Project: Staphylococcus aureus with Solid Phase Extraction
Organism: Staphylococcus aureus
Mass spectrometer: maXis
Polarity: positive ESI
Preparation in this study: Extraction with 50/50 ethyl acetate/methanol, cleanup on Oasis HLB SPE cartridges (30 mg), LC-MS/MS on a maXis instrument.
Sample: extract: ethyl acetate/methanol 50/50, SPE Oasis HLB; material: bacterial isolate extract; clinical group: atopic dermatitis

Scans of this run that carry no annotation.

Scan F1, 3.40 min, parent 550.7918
mz:133.071 ab:11
mz:133.969 ab:12
mz:215.966 ab:13
mz:230.115 ab:100
mz:231.115 ab:16
mz:232.121 ab:12
mz:235.142 ab:14
mz:239.042 ab:9
mz:245.127 ab:11
mz:256.957 ab:11
mz:263.134 ab:11
mz:268.161 ab:9
mz:337.184 ab:14
mz:343.188 ab:10
mz:365.218 ab:16
mz:366.225 ab:10
mz:371.204 ab:10
mz:399.210 ab:17

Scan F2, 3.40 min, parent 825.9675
mz:209.115 ab:8
mz:245.889 ab:16
mz:247.890 ab:11
mz:263.902 ab:8
mz:271.946 ab:8
mz:284.903 ab:8
mz:337.889 ab:7
mz:355.919 ab:7
mz:449.896 ab:7
mz:454.938 ab:7
mz:469.165 ab:8
mz:563.977 ab:7
mz:581.938 ab:10
mz:583.904 ab:9
mz:583.935 ab:7
mz:693.950 ab:21
mz:822.000 ab:8
mz:825.966 ab:100

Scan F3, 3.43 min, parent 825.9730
mz:191.958 ab:6
mz:209.153 ab:7
mz:230.111 ab:7
mz:247.933 ab:6
mz:263.900 ab:7
mz:271.016 ab:6
mz:417.892 ab:7
mz:429.986 ab:7
mz:436.927 ab:7
mz:469.911 ab:15
mz:506.791 ab:7
mz:579.953 ab:7
mz:583.933 ab:14
mz:693.944 ab:10
mz:695.940 ab:14
mz:744.362 ab:7
mz:785.033 ab:7
mz:825.968 ab:100

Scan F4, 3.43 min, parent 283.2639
mz:95.091 ab:81
mz:101.055 ab:60
mz:125.135 ab:74
mz:139.111 ab:59
mz:181.148 ab:83
mz:211.203 ab:64
mz:213.187 ab:81
mz:223.024 ab:47
mz:225.132 ab:74
mz:245.224 ab:72
mz:247.238 ab:100
mz:249.185 ab:69
mz:254.009 ab:62
mz:261.062 ab:97
mz:264.988 ab:86
mz:272.937 ab:52
mz:283.264 ab:81

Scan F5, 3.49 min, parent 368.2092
mz:86.093 ab:4
mz:116.072 ab:100
mz:120.068 ab:12
mz:121.083 ab:12
mz:124.092 ab:10
mz:185.160 ab:5
mz:213.159 ab:13
mz:218.136 ab:9
mz:228.899 ab:7
mz:229.152 ab:11
mz:233.126 ab:9
mz:261.116 ab:6
mz:307.260 ab:8
mz:308.949 ab:9
mz:366.136 ab:16

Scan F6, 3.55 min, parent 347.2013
mz:150.051 ab:10
mz:171.149 ab:100
mz:172.152 ab:32
mz:178.103 ab:9
mz:188.075 ab:19
mz:189.072 ab:7
mz:191.106 ab:10
mz:199.093 ab:10
mz:199.142 ab:67
mz:201.152 ab:13
mz:235.104 ab:26
mz:237.108 ab:9
mz:285.124 ab:19
mz:329.220 ab:11
mz:334.168 ab:7
mz:337.192 ab:9
mz:337.916 ab:14
mz:343.184 ab:7

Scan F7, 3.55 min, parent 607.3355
mz:185.095 ab:13
mz:185.166 ab:22
mz:211.145 ab:16
mz:226.162 ab:11
mz:230.115 ab:100
mz:231.118 ab:14
mz:245.113 ab:11
mz:251.148 ab:14
mz:269.156 ab:14
mz:310.202 ab:13
mz:316.162 ab:12
mz:444.241 ab:14
mz:478.283 ab:13
mz:533.284 ab:14
mz:562.277 ab:11
mz:563.394 ab:12
mz:589.237 ab:11
mz:594.315 ab:13

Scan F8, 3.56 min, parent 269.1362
mz:97.093 ab:17
mz:211.094 ab:9
mz:226.248 ab:4
mz:250.209 ab:12
mz:269.134 ab:100

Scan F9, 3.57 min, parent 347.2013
mz:109.102 ab:29
mz:126.050 ab:23
mz:133.092 ab:25
mz:150.049 ab:10
mz:171.150 ab:83
mz:181.086 ab:34
mz:199.140 ab:100
mz:216.928 ab:15
mz:221.124 ab:27
mz:235.119 ab:62
mz:255.222 ab:28
mz:280.190 ab:26
mz:284.053 ab:16
mz:319.983 ab:20
mz:328.156 ab:21
mz:336.165 ab:27

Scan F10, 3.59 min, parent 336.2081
mz:120.082 ab:91
mz:126.049 ab:28
mz:130.066 ab:32
mz:132.100 ab:100
mz:133.109 ab:23
mz:171.123 ab:26
mz:171.148 ab:85
mz:195.115 ab:24
mz:197.126 ab:26
mz:199.146 ab:56
mz:201.039 ab:29
mz:201.159 ab:28
mz:245.116 ab:24
mz:263.144 ab:34
mz:279.165 ab:65
mz:294.148 ab:30
mz:316.194 ab:33
mz:332.116 ab:23

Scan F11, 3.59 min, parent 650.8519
mz:184.116 ab:16
mz:213.084 ab:37
mz:227.187 ab:14
mz:230.115 ab:100
mz:245.115 ab:15
mz:290.183 ab:27
mz:300.193 ab:38
mz:328.194 ab:15
mz:331.152 ab:15
mz:337.217 ab:35
mz:338.223 ab:17
mz:351.102 ab:16
mz:360.209 ab:21
mz:365.214 ab:43
mz:393.252 ab:21
mz:463.254 ab:47
mz:476.314 ab:15
mz:560.316 ab:16

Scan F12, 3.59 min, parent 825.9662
mz:228.916 ab:7
mz:240.130 ab:6
mz:247.885 ab:7
mz:265.149 ab:10
mz:319.919 ab:6
mz:344.184 ab:9
mz:357.895 ab:8
mz:379.902 ab:8
mz:381.463 ab:7
mz:432.923 ab:9
mz:450.264 ab:6
mz:493.087 ab:6
mz:561.941 ab:7
mz:586.191 ab:9
mz:644.018 ab:6
mz:699.435 ab:7
mz:745.298 ab:8
mz:825.966 ab:100

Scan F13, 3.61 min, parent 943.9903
mz:203.095 ab:4
mz:323.152 ab:5
mz:335.202 ab:6
mz:365.221 ab:4
mz:395.148 ab:5
mz:507.764 ab:4
mz:574.212 ab:3
mz:576.960 ab:4
mz:587.199 ab:3
mz:597.317 ab:3
mz:605.137 ab:5
mz:700.706 ab:3
mz:707.276 ab:4
mz:833.986 ab:5
mz:842.486 ab:5
mz:849.177 ab:3
mz:889.367 ab:4
mz:943.989 ab:100

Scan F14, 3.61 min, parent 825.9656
mz:167.916 ab:6
mz:243.890 ab:6
mz:245.869 ab:6
mz:263.907 ab:11
mz:316.152 ab:6
mz:317.120 ab:6
mz:336.893 ab:6
mz:339.944 ab:9
mz:411.941 ab:7
mz:442.044 ab:8
mz:458.154 ab:7
mz:470.908 ab:11
mz:472.298 ab:7
mz:490.906 ab:6
mz:581.935 ab:6
mz:693.942 ab:8
mz:719.274 ab:6
mz:825.960 ab:100

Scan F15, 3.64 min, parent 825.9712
mz:173.127 ab:6
mz:245.899 ab:8
mz:248.910 ab:8
mz:250.910 ab:7
mz:263.894 ab:9
mz:266.884 ab:8
mz:337.901 ab:11
mz:409.976 ab:6
mz:427.909 ab:7
mz:448.900 ab:6
mz:563.959 ab:6
mz:581.930 ab:8
mz:583.919 ab:10
mz:622.008 ab:6
mz:635.058 ab:7
mz:693.943 ab:12
mz:766.007 ab:6
mz:825.968 ab:100

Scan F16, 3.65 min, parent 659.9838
mz:193.095 ab:13
mz:195.103 ab:18
mz:197.128 ab:14
mz:217.132 ab:10
mz:245.112 ab:100
mz:300.193 ab:14
mz:331.150 ab:14
mz:356.140 ab:21
mz:410.169 ab:9
mz:429.099 ab:13
mz:459.184 ab:9
mz:472.289 ab:9
mz:478.229 ab:12
mz:485.119 ab:10
mz:496.297 ab:17
mz:528.259 ab:13
mz:542.931 ab:14
mz:659.993 ab:19

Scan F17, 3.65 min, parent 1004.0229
mz:268.062 ab:17
mz:283.117 ab:7
mz:299.190 ab:11
mz:377.271 ab:7
mz:406.120 ab:7
mz:416.251 ab:6
mz:425.206 ab:6
mz:431.247 ab:8
mz:454.243 ab:8
mz:584.922 ab:7
mz:639.825 ab:7
mz:718.369 ab:9
mz:895.060 ab:10
mz:943.995 ab:100
mz:945.009 ab:19
mz:946.027 ab:8
mz:948.083 ab:8
mz:953.107 ab:6

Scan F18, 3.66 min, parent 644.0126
mz:155.066 ab:100
mz:161.075 ab:30
mz:173.131 ab:48
mz:201.088 ab:72
mz:210.861 ab:42
mz:240.137 ab:46
mz:245.098 ab:72
mz:269.106 ab:64
mz:273.092 ab:93
mz:339.213 ab:54
mz:363.232 ab:72
mz:384.183 ab:54
mz:412.962 ab:61
mz:447.231 ab:84
mz:527.101 ab:45
mz:536.081 ab:61
mz:583.130 ab:75

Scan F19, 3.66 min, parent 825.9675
mz:245.126 ab:7
mz:245.887 ab:6
mz:247.882 ab:6
mz:247.915 ab:7
mz:266.896 ab:7
mz:275.895 ab:6
mz:299.934 ab:6
mz:317.001 ab:7
mz:337.897 ab:12
mz:357.920 ab:7
mz:413.939 ab:7
mz:449.916 ab:12
mz:542.975 ab:7
mz:582.936 ab:7
mz:687.613 ab:6
mz:693.938 ab:6
mz:695.944 ab:7
mz:825.969 ab:100

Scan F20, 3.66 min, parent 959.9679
mz:155.070 ab:19
mz:175.995 ab:23
mz:230.120 ab:29
mz:293.032 ab:28
mz:302.158 ab:15
mz:370.975 ab:16
mz:375.181 ab:17
mz:393.191 ab:22
mz:457.185 ab:17
mz:498.853 ab:15
mz:523.054 ab:18
mz:528.278 ab:25
mz:565.970 ab:23
mz:723.243 ab:30
mz:838.421 ab:15
mz:855.987 ab:19
mz:957.989 ab:29
mz:959.978 ab:100

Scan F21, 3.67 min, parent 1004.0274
mz:324.829 ab:8
mz:364.826 ab:8
mz:381.169 ab:7
mz:393.161 ab:9
mz:407.276 ab:6
mz:460.851 ab:8
mz:510.898 ab:8
mz:581.917 ab:8
mz:607.238 ab:12
mz:620.398 ab:10
mz:748.238 ab:11
mz:800.199 ab:7
mz:883.041 ab:8
mz:943.989 ab:100
mz:945.008 ab:14
mz:946.761 ab:8
mz:962.127 ab:9
mz:1002.331 ab:8

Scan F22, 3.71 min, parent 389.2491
mz:243.197 ab:8
mz:245.076 ab:4
mz:265.184 ab:6
mz:303.131 ab:5
mz:371.886 ab:6
mz:389.248 ab:100

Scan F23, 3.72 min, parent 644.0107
mz:204.077 ab:8
mz:205.119 ab:10
mz:229.155 ab:16
mz:235.061 ab:11
mz:243.976 ab:10
mz:245.144 ab:13
mz:250.133 ab:12
mz:278.124 ab:10
mz:293.159 ab:10
mz:324.991 ab:9
mz:331.140 ab:10
mz:337.904 ab:9
mz:399.815 ab:15
mz:430.154 ab:11
mz:432.017 ab:10
mz:608.770 ab:14
mz:642.276 ab:9
mz:644.009 ab:100

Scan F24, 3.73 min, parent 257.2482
mz:257.096 ab:13
mz:257.151 ab:13
mz:257.244 ab:100

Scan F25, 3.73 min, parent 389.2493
mz:102.053 ab:20
mz:147.056 ab:14
mz:171.026 ab:14
mz:313.806 ab:14
mz:361.997 ab:19
mz:371.190 ab:16
mz:385.106 ab:11
mz:387.243 ab:7
mz:389.249 ab:100

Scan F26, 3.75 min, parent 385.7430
mz:86.097 ab:76
mz:91.056 ab:27
mz:120.076 ab:40
mz:132.105 ab:100
mz:148.988 ab:25
mz:167.115 ab:33
mz:171.149 ab:61
mz:199.145 ab:27
mz:214.974 ab:28
mz:217.130 ab:45
mz:279.163 ab:54
mz:280.199 ab:46
mz:284.184 ab:32
mz:298.212 ab:45
mz:320.701 ab:27
mz:342.176 ab:59
mz:363.245 ab:30
mz:367.264 ab:32

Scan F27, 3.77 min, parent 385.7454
mz:86.095 ab:27
mz:120.084 ab:47
mz:132.098 ab:53
mz:169.133 ab:29
mz:171.151 ab:100
mz:195.117 ab:56
mz:199.145 ab:75
mz:214.137 ab:22
mz:245.098 ab:20
mz:245.129 ab:33
mz:260.059 ab:19
mz:279.173 ab:22
mz:280.175 ab:23
mz:294.059 ab:23
mz:294.184 ab:23
mz:342.206 ab:26
mz:343.176 ab:25
mz:365.253 ab:28

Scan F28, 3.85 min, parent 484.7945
mz:86.097 ab:77
mz:132.105 ab:100
mz:133.105 ab:26
mz:201.124 ab:23
mz:268.194 ab:23
mz:296.194 ab:30
mz:296.885 ab:25
mz:298.182 ab:49
mz:299.162 ab:26
mz:343.175 ab:29
mz:345.711 ab:23
mz:356.156 ab:34
mz:369.246 ab:23
mz:397.246 ab:38
mz:437.025 ab:23
mz:448.891 ab:27
mz:473.270 ab:74
mz:474.274 ab:34

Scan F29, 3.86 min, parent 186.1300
mz:115.006 ab:11
mz:116.057 ab:16
mz:143.998 ab:12
mz:145.105 ab:18
mz:163.115 ab:100
mz:165.121 ab:16
mz:181.128 ab:20
mz:186.131 ab:40

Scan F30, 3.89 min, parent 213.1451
mz:166.031 ab:7
mz:168.965 ab:5
mz:173.953 ab:8
mz:177.167 ab:10
mz:213.147 ab:100
